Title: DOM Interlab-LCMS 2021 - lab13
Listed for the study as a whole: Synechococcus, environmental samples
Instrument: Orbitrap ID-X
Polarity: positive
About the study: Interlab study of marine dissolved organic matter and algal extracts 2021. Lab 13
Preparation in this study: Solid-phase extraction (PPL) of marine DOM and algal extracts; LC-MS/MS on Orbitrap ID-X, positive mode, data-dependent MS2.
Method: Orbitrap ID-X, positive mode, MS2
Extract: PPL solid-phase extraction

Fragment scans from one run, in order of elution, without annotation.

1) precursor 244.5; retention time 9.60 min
57.1:287 62.1:261 69.1:87 71.2:182 93.2:93 107.2:87 149.3:175 166.3:96 212.4:444 244.5:999

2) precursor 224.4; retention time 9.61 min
93.2:588 114.1:999 121.2:218 132.1:185 142.1:435 164.3:319 165.2:362 206.4:607 224.4:946 224.4:818

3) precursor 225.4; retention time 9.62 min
57.1:244 85.0:363 93.2:231 100.2:335 118.1:450 147.3:312 151.3:234 193.3:334 225.4:452 225.4:999

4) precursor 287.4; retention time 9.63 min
57.1:408 71.2:246 88.2:404 106.2:999 107.2:307 135.2:274 177.3:254 227.3:271 287.4:369 287.4:604

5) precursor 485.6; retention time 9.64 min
81.2:118 95.2:202 121.2:153 277.5:200 291.5:171 419.6:152 437.6:118 437.6:212 451.6:122 485.6:999

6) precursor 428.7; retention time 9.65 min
301.4:577 319.5:421 333.5:514 347.5:362 351.5:396 361.5:763 379.5:715 379.6:999 393.6:672 411.6:680

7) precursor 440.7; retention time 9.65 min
313.5:414 331.5:452 345.5:502 359.5:369 363.5:328 373.5:602 391.5:373 391.6:999 405.6:647 423.6:670

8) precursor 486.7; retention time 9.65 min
359.5:556 377.5:531 391.6:492 405.6:547 419.6:648 437.6:999 438.6:407 451.6:521 469.7:382 486.6:851

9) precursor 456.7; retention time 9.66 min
329.5:351 347.5:435 361.5:428 365.5:350 375.5:396 379.6:458 389.5:501 407.6:999 421.6:459 439.6:446

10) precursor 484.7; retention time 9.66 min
95.2:746 107.2:544 121.2:523 277.5:907 291.5:925 435.6:999 435.6:726 449.7:551 467.7:613 467.7:558

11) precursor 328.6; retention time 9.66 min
69.1:52 83.2:28 109.2:41 142.3:999 143.3:71 154.3:152 170.2:38 186.3:500 187.3:34 328.6:90

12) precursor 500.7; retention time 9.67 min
173.5:403 373.5:480 401.6:443 405.6:404 419.6:504 433.6:652 451.6:538 451.6:999 452.6:405 465.7:561

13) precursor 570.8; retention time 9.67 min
292.5:999 413.6:633 473.7:670 491.6:746 491.7:581 505.7:635 505.7:788 523.7:899 523.7:802 537.8:508

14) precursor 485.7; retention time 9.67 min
331.5:252 359.5:317 391.6:253 405.6:268 419.6:500 437.6:270 437.6:776 451.6:360 469.7:278 485.6:999

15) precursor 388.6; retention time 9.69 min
173.5:190 247.4:288 279.4:275 281.4:516 289.4:999 303.5:189 307.4:240 311.5:213 321.5:458 339.5:486

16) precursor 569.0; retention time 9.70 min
170.3:60 173.5:106 491.7:61 501.7:62 519.7:81 519.7:102 532.9:66 551.0:207 552.0:98 569.0:999

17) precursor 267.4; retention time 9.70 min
69.1:191 81.2:237 95.2:236 133.2:226 165.3:571 217.4:236 226.4:999 231.4:208 249.4:473 267.4:443

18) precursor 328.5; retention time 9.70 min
69.1:23 109.2:57 119.2:21 142.3:282 144.2:37 154.3:276 170.2:55 186.3:999 328.6:93

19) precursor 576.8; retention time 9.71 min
140.2:514 173.5:549 173.5:864 225.4:473 527.7:446 544.9:570 559.8:540 576.8:999 576.8:480 577.0:859

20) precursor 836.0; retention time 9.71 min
173.5:554 173.5:161 186.3:160 225.4:144 288.6:191 328.6:139 431.5:179 558.7:140 836.0:999 836.1:208

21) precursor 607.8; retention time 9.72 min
173.5:640 225.4:441 541.7:241 559.8:255 573.8:306 591.8:253 591.9:241 607.8:332 607.8:999 608.0:282

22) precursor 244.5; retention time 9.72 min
57.1:248 62.1:229 71.2:143 148.3:447 166.3:252 176.3:131 194.3:700 226.4:137 230.4:128 244.5:999

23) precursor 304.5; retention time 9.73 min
95.2:281 167.3:376 173.3:630 191.3:424 209.4:488 219.4:279 223.4:495 237.4:669 255.4:999 269.4:403

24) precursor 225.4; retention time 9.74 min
61.1:122 83.2:120 100.2:337 143.3:114 147.3:195 165.3:70 193.3:144 197.3:115 225.4:182 225.4:999

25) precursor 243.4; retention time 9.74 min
81.2:91 105.2:122 119.2:123 147.3:736 165.3:424 175.3:228 193.3:999 211.3:150 225.4:171 229.4:178

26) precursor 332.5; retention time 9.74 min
167.2:82 191.3:257 205.3:130 223.4:294 233.3:280 251.4:257 265.4:999 266.4:127 297.5:97 332.6:134

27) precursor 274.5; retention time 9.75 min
57.1:62 107.2:53 121.2:44 125.2:69 161.3:90 165.3:52 179.3:53 197.3:487 225.4:999 274.5:184

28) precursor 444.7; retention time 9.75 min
317.5:419 335.5:563 349.5:443 363.5:577 367.5:488 377.5:570 395.5:373 395.6:999 409.6:454 427.6:430

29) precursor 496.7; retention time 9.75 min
401.6:524 415.6:568 419.6:541 429.6:709 447.6:999 447.6:868 461.7:743 465.6:505 479.7:631 479.7:624

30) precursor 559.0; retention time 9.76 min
115.2:172 117.2:999 173.5:270 175.3:652 233.4:413 509.7:237 541.9:404 542.9:212 558.9:195 559.0:159
